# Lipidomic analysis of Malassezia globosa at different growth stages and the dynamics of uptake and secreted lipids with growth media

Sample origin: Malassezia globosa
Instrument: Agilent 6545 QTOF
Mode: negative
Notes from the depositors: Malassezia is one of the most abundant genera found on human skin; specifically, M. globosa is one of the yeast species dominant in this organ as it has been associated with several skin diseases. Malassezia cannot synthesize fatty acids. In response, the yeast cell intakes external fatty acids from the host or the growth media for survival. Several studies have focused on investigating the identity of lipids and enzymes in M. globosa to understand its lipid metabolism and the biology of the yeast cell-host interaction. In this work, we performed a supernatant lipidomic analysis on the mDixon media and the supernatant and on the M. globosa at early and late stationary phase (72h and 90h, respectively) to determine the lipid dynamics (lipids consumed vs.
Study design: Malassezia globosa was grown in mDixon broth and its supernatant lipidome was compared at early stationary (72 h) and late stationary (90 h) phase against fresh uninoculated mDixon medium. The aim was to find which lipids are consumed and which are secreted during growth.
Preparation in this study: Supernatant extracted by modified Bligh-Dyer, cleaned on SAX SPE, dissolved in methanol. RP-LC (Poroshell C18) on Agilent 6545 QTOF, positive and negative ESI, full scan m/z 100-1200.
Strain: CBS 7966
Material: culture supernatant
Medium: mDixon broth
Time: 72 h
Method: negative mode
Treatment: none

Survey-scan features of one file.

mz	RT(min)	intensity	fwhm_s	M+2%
880.576	0.90	1.4e3	3	-
852.564	0.90	1.3e3	3	-
422.937	0.90	1.1e3	3	-
482.271	0.90	1.1e3	2	-
923.599	0.90	1.0e3	4	-
547.295	0.90	9.4e2	3	-
495.298	0.91	2.4e3	4	-
567.282	0.91	2.3e3	2	-
479.283	0.91	2.2e3	3	-
337.206	0.91	2.2e3	4	-
876.561	0.91	2.0e3	2	-
231.160	0.91	2.0e3	3	-
566.286	0.91	1.9e3	2	-
325.203	0.91	1.9e3	4	-
309.175	0.91	1.6e3	3	-
544.190	0.91	1.6e3	3	-
853.525	0.91	1.5e3	2	-
209.118	0.91	1.3e3	2	-
505.180	0.91	1.2e3	4	-
301.203	0.91	1.1e3	5	-
183.140	0.91	1.1e3	2	-
469.283	0.91	1.0e3	9	-
549.290	0.91	9.5e2	3	-
840.569	0.91	2.4e3	2	-
594.296	0.91	2.2e3	2	-
521.292	0.91	2.1e3	2	68
454.331	0.91	2.1e3	3	-
445.279	0.91	1.8e3	3	-
496.298	0.91	1.6e3	3	-
373.260	0.91	1.4e3	3	-
858.578	0.91	1.2e3	2	-
487.265	0.91	1.2e3	4	-
568.295	0.91	1.1e3	2	-
311.186	0.91	1.1e3	4	-
593.406	0.92	2.5e3	2	-
900.590	0.92	2.1e3	2	36
392.230	0.92	1.8e3	2	-
369.229	0.92	1.7e3	3	-
514.284	0.92	1.5e3	3	-
357.228	0.92	1.5e3	3	-
299.187	0.92	1.5e3	2	-
139.113	0.92	1.4e3	3	-
297.153	0.92	1.4e3	5	-
581.407	0.92	1.4e3	2	-
469.979	0.92	1.1e3	4	-
275.169	0.92	1.1e3	4	-
381.233	0.92	1.0e3	5	-
104.997	0.92	9.8e2	10	-
541.311	0.92	9.7e2	2	-
555.293	0.93	2.0e3	2	-
475.268	0.93	1.6e3	3	-
167.108	0.93	1.6e3	2	-
939.596	0.93	1.5e3	2	-
199.115	0.93	1.2e3	3	-
832.566	0.93	1.2e3	2	-
607.349	0.93	1.1e3	5	-
371.245	0.93	9.5e2	8	-
737.523	0.93	2.2e3	2	-
838.582	0.93	2.2e3	3	-
971.621	0.93	2.2e3	2	-
130.017	0.93	2.1e3	6	-
985.603	0.93	2.1e3	2	-
211.115	0.93	2.1e3	2	-
133.009	0.93	2.0e3	4	-
365.211	0.93	1.6e3	2	-
818.489	0.93	1.4e3	2	-
349.203	0.93	1.1e3	4	-
804.473	0.93	1.1e3	1	-
745.507	0.93	1.0e3	2	-
922.567	0.93	9.6e2	2	-
367.213	0.93	9.3e2	9	-
338.198	0.94	1.8e3	3	-
443.228	0.94	1.7e3	2	-
127.113	0.94	1.4e3	3	-
957.608	0.94	1.0e3	1	-
832.507	0.94	9.5e2	2	-
182.988	0.94	9.4e2	4	-
999.618	0.94	1.2e3	1	-
170.833	0.94	1.2e3	3	-
121.041	0.94	1.1e3	3	-
171.103	0.94	9.9e2	3	-
157.015	0.95	1.6e3	4	-
373.242	0.95	1.3e3	2	-
569.306	0.95	1.0e3	4	-
359.282	0.95	9.3e2	3	-
229.145	0.95	2.4e3	4	-
403.250	0.96	2.2e3	5	-
426.266	0.96	1.9e3	2	-
424.280	0.96	1.7e3	3	-
434.293	0.96	1.7e3	2	-
263.878	0.96	1.6e3	3	-
474.289	0.96	9.8e2	4	-
940.627	0.96	1.6e3	2	-
265.877	0.96	1.6e3	3	-
345.229	0.96	1.5e3	4	-
205.014	0.97	2.4e3	4	-
505.330	0.97	2.1e3	2	-
353.235	0.97	9.5e2	5	-
520.311	0.98	2.0e3	4	-
904.611	0.98	1.7e3	2	-
913.618	0.98	1.7e3	4	-
1354.926	0.98	1.3e3	2	42
433.262	0.98	1.2e3	2	-
452.318	0.98	1.1e3	2	-
479.266	0.98	1.0e3	3	-
463.307	0.98	2.0e3	4	-
935.579	0.98	1.6e3	5	-
606.328	0.98	1.1e3	3	-
474.305	0.98	9.8e2	2	-
513.310	0.99	2.2e3	2	-
1369.310	0.99	1.2e3	2	-
1390.900	0.99	1.2e3	4	-
912.610	0.99	1.1e3	3	-
535.325	1.00	2.2e3	5	-
947.599	1.00	9.4e2	2	-
131.014	1.00	2.3e3	12	-
132.013	1.00	1.7e3	9	-
506.349	1.00	1.2e3	2	-
893.589	1.00	1.0e3	3	-
539.300	1.01	2.3e3	3	-
953.612	1.01	2.1e3	1	-
204.018	1.01	1.8e3	9	-
837.536	1.01	1.3e3	1	-
637.138	1.01	1.1e3	8	-
876.563	1.01	1.3e3	2	-
468.263	1.01	1.2e3	1	-
593.408	1.02	2.0e3	2	-
255.161	1.02	1.4e3	3	-
169.124	1.02	1.4e3	2	-
841.550	1.02	1.0e3	2	-
213.131	1.03	1.5e3	2	-
301.146	1.03	1.1e3	2	-
383.264	1.03	1.1e3	4	-
664.443	1.03	1.0e3	3	-
746.470	1.04	1.7e3	6	37
590.317	1.04	1.3e3	9	-
890.789	1.04	1.1e3	2	-
393.266	1.04	1.5e3	3	-
445.096	1.04	1.5e3	2	-
890.546	1.04	1.2e3	2	-
643.441	1.05	1.8e3	3	-
533.310	1.05	1.7e3	5	-
890.571	1.05	1.5e3	3	-
445.160	1.05	1.4e3	4	-
560.331	1.05	1.4e3	4	-
890.650	1.05	1.3e3	3	-
496.309	1.05	1.1e3	5	-
890.850	1.05	9.6e2	3	-
566.313	1.05	1.9e3	4	-
445.049	1.05	1.9e3	3	-
965.612	1.05	1.7e3	3	-
445.065	1.05	1.5e3	3	-
445.124	1.05	1.4e3	3	-
870.543	1.05	1.3e3	6	-
550.204	1.05	1.2e3	3	-
975.615	1.05	1.1e3	5	-
802.520	1.05	1.0e3	3	-
742.495	1.06	2.0e3	5	-
758.490	1.06	1.6e3	8	-
786.521	1.06	1.5e3	5	-
715.467	1.06	1.3e3	4	-
949.617	1.06	1.2e3	3	-
543.233	1.06	1.2e3	3	-
959.544	1.06	1.1e3	7	-
974.617	1.06	1.0e3	3	-
830.549	1.06	1.0e3	8	-
448.935	1.06	9.8e2	2	-
548.232	1.06	2.4e3	8	-
589.323	1.06	2.3e3	5	-
515.325	1.06	1.3e3	6	-
538.315	1.06	1.2e3	5	-
572.330	1.06	1.2e3	7	-
520.329	1.06	9.8e2	5	-
724.486	1.06	9.7e2	7	-
1354.925	1.07	1.3e3	4	-
139.007	1.07	1.3e3	2	-
604.293	1.07	1.1e3	4	-
607.326	1.07	9.3e2	8	-
1384.887	1.08	2.3e3	5	55
1391.904	1.08	9.9e2	3	-
537.324	1.08	1.5e3	7	-
606.325	1.08	1.1e3	4	-
516.296	1.09	2.0e3	5	-
477.323	1.10	1.3e3	4	-
255.161	1.10	1.2e3	2	-
311.224	1.10	1.3e3	5	-
527.325	1.10	1.2e3	2	-
121.041	1.10	9.8e2	6	-
357.228	1.11	1.0e3	5	-
399.240	1.11	2.3e3	3	-
466.322	1.11	2.0e3	4	-
428.282	1.11	1.7e3	5	-
520.366	1.12	1.3e3	8	-
533.285	1.12	9.6e2	4	-
393.266	1.13	2.2e3	2	-
524.326	1.13	1.2e3	2	-
573.173	1.13	1.1e3	5	-
122.036	1.13	9.6e2	5	-
107.025	1.14	1.5e3	7	-
506.348	1.14	1.3e3	2	-
225.796	1.14	1.0e3	9	-
109.041	1.14	1.6e3	8	-
525.320	1.15	1.9e3	3	-
267.160	1.15	9.2e2	3	-
911.637	1.15	2.2e3	3	-
125.900	1.15	2.1e3	10	-
506.330	1.15	1.9e3	2	25
925.651	1.15	1.1e3	2	-
450.288	1.16	2.0e3	2	-
576.317	1.16	1.3e3	3	-
116.026	1.16	1.1e3	5	-
168.836	1.16	1.1e3	6	-
550.339	1.16	1.0e3	4	-
221.801	1.16	9.9e2	5	-
914.637	1.16	9.7e2	2	-
167.836	1.16	9.3e2	4	-
170.833	1.17	1.7e3	5	-
285.208	1.17	1.3e3	2	-
441.244	1.17	1.2e3	2	-
578.334	1.17	9.4e2	2	-
359.282	1.18	2.3e3	3	-
471.253	1.18	2.3e3	2	40
498.271	1.18	1.9e3	3	-
901.605	1.18	1.2e3	3	-
549.270	1.18	1.2e3	2	-
841.549	1.18	1.1e3	2	-
257.176	1.18	1.0e3	9	-
331.250	1.18	1.0e3	3	-
580.333	1.18	9.2e2	3	-
528.319	1.18	1.5e3	3	-
223.798	1.18	1.2e3	7	-
118.041	1.18	9.5e2	3	-
201.150	1.19	1.1e3	4	-
579.317	1.19	9.7e2	2	-
202.019	1.19	9.3e2	8	-
525.289	1.19	1.2e3	3	-
467.303	1.19	1.1e3	3	-
169.834	1.20	1.4e3	3	-
172.831	1.20	1.2e3	5	-
287.223	1.20	1.8e3	3	-
155.874	1.21	1.2e3	5	-
287.224	1.21	2.2e3	2	-
479.267	1.21	1.8e3	1	-
283.192	1.21	9.8e2	4	-
204.018	1.22	1.9e3	2	-
788.480	1.22	1.5e3	1	-
381.233	1.22	1.2e3	9	-
179.015	1.22	1.1e3	3	-
942.635	1.22	1.1e3	2	-
592.308	1.22	1.1e3	2	-
213.150	1.22	1.1e3	6	-
174.828	1.22	9.3e2	5	-
205.014	1.23	2.3e3	5	-
132.013	1.23	2.1e3	3	-
906.572	1.23	1.9e3	1	-
259.192	1.23	1.9e3	2	-
534.344	1.23	1.7e3	2	-
104.997	1.23	1.6e3	1	-
353.201	1.23	1.5e3	6	-
157.016	1.23	1.3e3	6	-
327.219	1.23	1.2e3	6	-
881.595	1.23	1.2e3	1	-
593.304	1.23	9.8e2	2	-
523.288	1.23	2.4e3	5	-
856.595	1.23	2.4e3	3	-
853.526	1.23	2.3e3	4	32
1261.805	1.23	2.1e3	4	-
861.583	1.23	1.9e3	4	-
130.018	1.23	1.5e3	4	-
548.294	1.23	1.1e3	4	-
673.437	1.23	9.9e2	4	-
542.297	1.23	9.2e2	4	-
545.289	1.24	2.1e3	4	-
720.462	1.24	1.8e3	5	-
839.588	1.24	1.5e3	5	-
748.493	1.24	1.4e3	5	-
493.297	1.24	1.4e3	5	-
337.206	1.24	1.3e3	5	-
571.293	1.24	1.2e3	5	-
496.213	1.24	1.1e3	2	-
325.202	1.24	1.0e3	2	-
809.345	1.24	1.6e3	3	-
879.490	1.24	1.5e3	4	-
1230.846	1.24	1.4e3	3	-
1328.283	1.24	1.2e3	3	-
817.453	1.24	1.1e3	1	-
823.555	1.25	2.3e3	4	-
877.491	1.25	2.1e3	4	-
809.254	1.25	2.1e3	2	-
290.141	1.25	2.1e3	4	-
455.333	1.25	1.6e3	3	-
404.361	1.25	1.4e3	2	-
809.574	1.25	1.1e3	3	-
407.964	1.25	9.3e2	2	-
326.189	1.25	1.8e3	5	-
527.285	1.25	1.5e3	3	-
312.173	1.25	1.5e3	5	-
809.421	1.25	1.3e3	3	-
809.619	1.25	1.3e3	3	-
404.477	1.25	9.9e2	2	-
480.286	1.25	9.9e2	5	-
404.435	1.25	9.6e2	4	-
1271.833	1.25	9.5e2	4	-
809.651	1.25	9.2e2	2	-
520.295	1.26	1.4e3	3	-
404.381	1.26	1.4e3	3	-
809.529	1.26	1.3e3	3	-
1263.812	1.26	1.3e3	4	-
1267.820	1.26	1.1e3	3	-
548.207	1.26	1.1e3	3	-
866.576	1.26	9.6e2	3	-
489.263	1.26	9.4e2	6	-
549.289	1.26	1.6e3	5	-
297.154	1.26	1.3e3	5	-
824.559	1.26	1.3e3	5	-
878.494	1.26	1.3e3	4	-
493.281	1.26	1.2e3	4	-
883.558	1.26	9.9e2	5	-
353.233	1.26	9.3e2	2	-
115.920	1.26	9.2e2	2	-
495.296	1.27	2.2e3	3	-
487.265	1.27	1.9e3	4	-
898.607	1.27	1.8e3	3	34
496.297	1.27	1.5e3	6	-
236.106	1.27	1.3e3	2	-
813.554	1.27	1.1e3	7	-
498.295	1.27	1.0e3	6	-
524.291	1.27	1.0e3	5	-
309.174	1.28	1.7e3	3	-
594.297	1.28	1.6e3	5	-
569.293	1.28	1.5e3	5	-
543.295	1.28	1.2e3	6	-
570.296	1.28	1.0e3	5	-
565.300	1.28	1.0e3	5	-
450.293	1.28	2.5e3	5	-
490.319	1.28	2.2e3	3	-
967.630	1.28	1.2e3	2	-
574.271	1.28	1.2e3	3	-
104.997	1.28	9.3e2	4	-
520.308	1.29	2.4e3	3	-
1318.876	1.29	2.1e3	3	48
130.017	1.29	1.9e3	6	-
564.315	1.29	1.7e3	2	-
907.605	1.29	1.5e3	2	-
892.576	1.29	1.4e3	2	-
1330.826	1.29	1.3e3	3	-
519.313	1.29	1.3e3	2	-
939.634	1.29	1.3e3	2	-
770.491	1.29	1.2e3	3	-
574.201	1.29	2.3e3	3	84
928.600	1.29	2.0e3	3	-
421.228	1.29	1.5e3	7	-
521.311	1.29	1.4e3	3	-
547.296	1.29	1.4e3	6	-
475.269	1.29	1.2e3	9	-
576.227	1.29	1.1e3	4	-
561.316	1.29	1.1e3	3	-
975.594	1.30	2.5e3	2	27
910.588	1.30	2.4e3	3	-
132.013	1.30	2.4e3	4	-
562.300	1.30	1.4e3	3	-
589.316	1.30	1.2e3	2	-
592.308	1.30	2.4e3	3	-
616.318	1.30	2.4e3	3	-
742.458	1.30	1.6e3	3	-
130.996	1.30	1.2e3	3	-
138.859	1.30	1.1e3	1	-
922.545	1.30	9.8e2	3	-
134.877	1.30	9.6e2	19	-
205.014	1.31	2.2e3	6	-
131.014	1.31	2.1e3	8	-
178.017	1.31	1.1e3	4	-
561.392	1.31	1.0e3	3	-
447.312	1.32	1.3e3	4	-
172.830	1.33	1.3e3	4	-
219.103	1.33	1.0e3	3	-
179.014	1.33	1.0e3	4	-
313.240	1.34	1.5e3	5	-
311.224	1.34	1.4e3	6	-
287.224	1.35	1.4e3	4	-
553.314	1.35	1.0e3	3	-
840.601	1.36	2.5e3	4	-
909.623	1.36	1.3e3	3	-
593.154	1.36	1.1e3	3	-
923.638	1.36	1.9e3	2	-
433.280	1.36	1.0e3	4	-
500.300	1.36	9.6e2	4	-
888.618	1.37	1.8e3	3	-
758.506	1.37	1.6e3	2	-
518.311	1.37	1.1e3	4	-
572.327	1.37	1.1e3	3	-
548.318	1.38	2.0e3	3	35
887.615	1.38	1.8e3	3	-
468.290	1.38	1.8e3	3	-
530.211	1.38	1.2e3	2	-
772.521	1.38	1.1e3	2	-
873.619	1.38	1.0e3	2	-
545.330	1.38	9.7e2	3	-
532.236	1.38	9.5e2	3	-
239.130	1.38	2.0e3	3	-
